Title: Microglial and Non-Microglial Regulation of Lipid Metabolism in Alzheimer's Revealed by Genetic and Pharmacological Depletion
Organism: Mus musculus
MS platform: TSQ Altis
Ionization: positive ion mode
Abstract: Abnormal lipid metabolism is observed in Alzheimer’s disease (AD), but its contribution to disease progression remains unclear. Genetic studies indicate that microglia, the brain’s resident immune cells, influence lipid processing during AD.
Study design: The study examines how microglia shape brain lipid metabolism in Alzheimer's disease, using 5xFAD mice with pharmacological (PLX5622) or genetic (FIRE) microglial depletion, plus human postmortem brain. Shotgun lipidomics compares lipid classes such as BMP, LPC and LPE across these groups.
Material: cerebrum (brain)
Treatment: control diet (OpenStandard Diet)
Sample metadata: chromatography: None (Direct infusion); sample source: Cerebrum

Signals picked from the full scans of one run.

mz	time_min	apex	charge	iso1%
852.6	6.08	3.7e5	-	-
845.9	6.08	3.4e5	-	-
894.9	6.08	3.3e5	-	-
606.8	6.08	3.2e5	1	44
607.3	6.08	3.1e5	-	-
937.8	6.08	3.1e5	-	-
996.7	6.08	3.0e5	-	-
654.6	6.08	2.9e5	-	-
676.0	6.08	2.6e5	-	-
945.0	6.08	2.5e5	-	-
783.6	6.09	2.9e6	-	-
856.5	6.09	3.3e5	-	-
853.7	6.09	3.3e5	-	-
874.3	6.09	3.1e5	-	-
687.5	6.09	3.0e5	-	-
857.9	6.09	2.9e5	-	-
859.7	6.09	2.9e5	-	-
920.3	6.09	2.8e5	-	-
945.4	6.09	2.8e5	-	-
997.3	6.09	2.7e5	-	-
726.5	6.11	8.0e5	-	-
727.4	6.11	6.6e5	-	-
871.7	6.11	5.2e5	-	-
846.5	6.11	4.3e5	-	-
824.9	6.11	3.8e5	-	-
880.8	6.11	3.2e5	-	-
606.2	6.11	3.1e5	-	-
605.5	6.11	2.8e5	-	-
863.5	6.11	2.8e5	-	-
894.0	6.11	2.8e5	-	-
977.0	6.11	2.7e5	1	92
967.2	6.11	2.7e5	-	-
879.0	6.11	2.7e5	-	-
907.6	6.11	2.7e5	-	-
943.6	6.11	2.6e5	-	-
833.8	6.12	5.4e5	-	-
676.4	6.12	4.3e5	-	-
677.0	6.12	4.2e5	-	-
989.4	6.12	3.3e5	1	82
948.6	6.12	3.0e5	-	-
909.2	6.12	2.9e5	-	-
959.4	6.12	2.8e5	-	-
918.8	6.12	2.8e5	-	-
729.1	6.12	2.8e5	-	-
922.8	6.12	2.7e5	-	-
979.9	6.12	2.6e5	-	-
711.9	6.12	2.5e5	-	-
819.7	6.13	9.3e5	-	-
732.1	6.13	3.9e5	-	-
899.3	6.13	3.1e5	-	-
629.2	6.13	3.0e5	-	-
888.9	6.13	3.0e5	-	-
929.7	6.13	2.9e5	-	-
672.9	6.13	2.8e5	-	-
879.9	6.13	2.8e5	-	-
851.9	6.13	2.8e5	-	-
720.0	6.13	2.8e5	-	-
962.7	6.15	5.2e5	1	69
746.3	6.15	5.0e5	-	-
828.3	6.15	4.7e5	-	-
897.9	6.15	3.5e5	-	-
826.4	6.15	3.4e5	-	-
847.4	6.15	3.3e5	-	-
854.9	6.15	3.3e5	-	-
901.0	6.15	3.3e5	-	-
896.1	6.15	3.2e5	1	77
865.5	6.15	3.2e5	-	-
901.7	6.15	3.1e5	-	-
707.7	6.15	3.1e5	-	-
983.7	6.15	3.0e5	-	-
911.9	6.15	3.0e5	-	-
964.0	6.15	2.9e5	-	-
937.4	6.15	2.9e5	-	-
869.5	6.15	2.8e5	-	-
870.3	6.15	2.7e5	-	-
840.6	6.16	1.5e6	-	-
899.7	6.16	4.4e5	-	-
773.0	6.16	4.0e5	-	-
645.7	6.16	3.5e5	-	-
831.8	6.16	3.4e5	-	-
924.8	6.16	3.0e5	-	-
711.2	6.16	2.7e5	-	-
932.2	6.16	2.7e5	1	94
744.1	6.16	2.7e5	-	-
936.2	6.16	2.6e5	-	-
921.3	6.16	2.6e5	-	-
688.3	6.16	2.6e5	-	-
659.7	6.16	2.5e5	-	-
780.7	6.17	2.3e6	-	-
777.7	6.17	7.5e5	-	-
752.2	6.17	6.4e5	-	-
615.6	6.17	6.2e5	1	37
822.3	6.17	4.0e5	-	-
751.3	6.17	3.4e5	-	-
890.6	6.17	3.2e5	-	-
965.0	6.17	3.1e5	1	74
906.3	6.17	3.0e5	-	-
614.8	6.17	2.9e5	-	-
853.4	6.17	2.9e5	-	-
733.2	6.17	2.9e5	-	-
